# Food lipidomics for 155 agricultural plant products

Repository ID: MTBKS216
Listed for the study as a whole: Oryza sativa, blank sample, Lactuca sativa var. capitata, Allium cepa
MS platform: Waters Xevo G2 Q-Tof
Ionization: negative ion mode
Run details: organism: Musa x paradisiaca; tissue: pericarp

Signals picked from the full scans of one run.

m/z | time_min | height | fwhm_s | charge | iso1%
300.209 | 8.14 | 2.2e2 | 3 | - | -
669.454 | 8.14 | 7.0e2 | 3 | - | -
159.969 | 8.15 | 3.7e2 | 2 | - | -
148.049 | 8.15 | 2.0e2 | 2 | - | -
195.813 | 8.15 | 6.3e2 | 2 | - | -
182.837 | 8.15 | 4.2e2 | 2 | - | -
696.476 | 8.15 | 3.0e2 | 10 | - | -
670.454 | 8.15 | 4.9e2 | 2 | - | -
299.202 | 8.16 | 7.2e2 | 3 | - | -
130.041 | 8.16 | 1.9e2 | 4 | - | -
320.719 | 8.17 | 5.4e2 | 5 | - | -
219.846 | 8.17 | 4.2e2 | 6 | - | -
138.021 | 8.17 | 1.8e2 | 1 | - | -
144.884 | 8.18 | 4.4e2 | 2 | - | -
257.815 | 8.18 | 4.3e2 | 2 | - | -
142.880 | 8.18 | 4.1e2 | 2 | - | -
986.810 | 8.18 | 4.0e2 | 2 | - | -
187.943 | 8.18 | 2.3e2 | 2 | - | -
116.025 | 8.19 | 1.8e2 | 3 | - | -
694.456 | 8.20 | 2.2e2 | 2 | - | -
300.201 | 8.20 | 2.0e2 | 3 | - | -
987.813 | 8.20 | 1.9e2 | 2 | - | -
695.472 | 8.20 | 5.2e2 | 3 | - | -
189.864 | 8.20 | 1.8e2 | 1 | - | -
672.468 | 8.20 | 4.9e2 | 3 | - | -
975.767 | 8.21 | 2.5e2 | 2 | - | -
320.716 | 8.21 | 5.1e2 | 2 | - | -
695.459 | 8.21 | 5.1e2 | 4 | - | -
116.927 | 8.21 | 3.1e2 | 2 | - | -
162.838 | 8.21 | 2.8e2 | 4 | - | -
134.032 | 8.21 | 2.5e2 | 3 | - | -
318.715 | 8.21 | 2.2e2 | 1 | - | -
669.442 | 8.22 | 6.0e2 | 2 | - | -
985.796 | 8.22 | 7.9e2 | 3 | - | -
672.482 | 8.22 | 4.3e2 | 3 | - | -
136.045 | 8.23 | 5.3e2 | 2 | - | -
734.457 | 8.23 | 2.4e2 | 4 | - | -
146.965 | 8.23 | 4.2e2 | 4 | - | -
698.472 | 8.23 | 1.9e2 | 3 | - | -
144.880 | 8.23 | 5.6e2 | 4 | - | -
670.456 | 8.23 | 3.6e2 | 2 | - | -
693.456 | 8.24 | 3.4e2 | 3 | - | -
195.812 | 8.24 | 7.6e2 | 3 | - | -
123.056 | 8.24 | 3.0e2 | 2 | - | -
697.490 | 8.25 | 6.7e2 | 2 | - | -
286.754 | 8.25 | 3.6e2 | 1 | - | -
124.044 | 8.25 | 1.8e2 | 2 | - | -
159.978 | 8.25 | 1.8e2 | 2 | - | -
694.468 | 8.25 | 5.3e2 | 2 | - | -
320.716 | 8.25 | 3.7e2 | 2 | - | -
182.839 | 8.25 | 2.9e2 | 2 | - | -
136.051 | 8.25 | 2.3e2 | 2 | - | -
115.921 | 8.25 | 2.2e2 | 2 | - | -
142.038 | 8.25 | 1.8e2 | 2 | - | -
197.807 | 8.26 | 7.9e2 | 5 | - | -
146.879 | 8.26 | 2.8e2 | 3 | - | -
101.933 | 8.26 | 2.2e2 | 2 | - | -
324.715 | 8.27 | 4.1e2 | 2 | - | -
255.822 | 8.27 | 3.6e2 | 3 | - | -
157.932 | 8.27 | 3.7e2 | 2 | - | -
107.024 | 8.27 | 2.4e2 | 3 | - | -
119.946 | 8.28 | 2.5e2 | 7 | - | -
125.034 | 8.28 | 2.2e2 | 2 | - | -
142.882 | 8.29 | 5.0e2 | 3 | - | -
136.050 | 8.30 | 2.1e2 | 4 | - | -
119.024 | 8.30 | 2.0e2 | 3 | - | -
695.462 | 8.30 | 5.7e2 | 1 | - | -
130.038 | 8.30 | 2.9e2 | 3 | - | -
734.459 | 8.31 | 3.1e2 | 2 | - | -
1145.931 | 8.31 | 1.8e2 | 2 | - | -
693.447 | 8.31 | 4.2e2 | 5 | - | -
243.898 | 8.31 | 3.3e2 | 3 | - | -
257.826 | 8.31 | 2.9e2 | 2 | - | -
144.880 | 8.31 | 4.4e2 | 3 | - | -
985.809 | 8.31 | 3.0e2 | 3 | - | -
754.440 | 8.31 | 1.9e2 | 2 | - | -
193.854 | 8.32 | 5.0e2 | 2 | - | -
162.890 | 8.32 | 2.8e2 | 4 | - | -
320.717 | 8.33 | 5.1e2 | 2 | - | -
255.820 | 8.34 | 2.4e2 | 4 | - | -
102.934 | 8.34 | 1.9e2 | 2 | - | -
997.807 | 8.35 | 2.0e2 | 5 | - | -
187.944 | 8.35 | 2.0e2 | 1 | - | -
299.204 | 8.35 | 6.7e2 | 3 | - | -
669.457 | 8.35 | 6.3e2 | 3 | - | -
219.844 | 8.35 | 5.2e2 | 4 | - | -
101.935 | 8.36 | 2.9e2 | 2 | - | -
195.812 | 8.36 | 5.1e2 | 2 | - | -
670.456 | 8.36 | 4.9e2 | 3 | - | -
769.438 | 8.37 | 2.5e2 | 2 | - | -
673.477 | 8.37 | 3.0e2 | 4 | - | -
221.844 | 8.37 | 2.6e2 | 3 | - | -
135.045 | 8.37 | 2.0e2 | 3 | - | -
123.056 | 8.38 | 3.1e2 | 1 | - | -
693.441 | 8.38 | 5.0e2 | 2 | - | -
734.461 | 8.38 | 2.7e2 | 2 | - | -
136.051 | 8.38 | 2.1e2 | 4 | - | -
146.968 | 8.39 | 3.7e2 | 3 | - | -
146.880 | 8.40 | 1.9e2 | 2 | - | -
144.882 | 8.40 | 7.4e2 | 3 | - | -
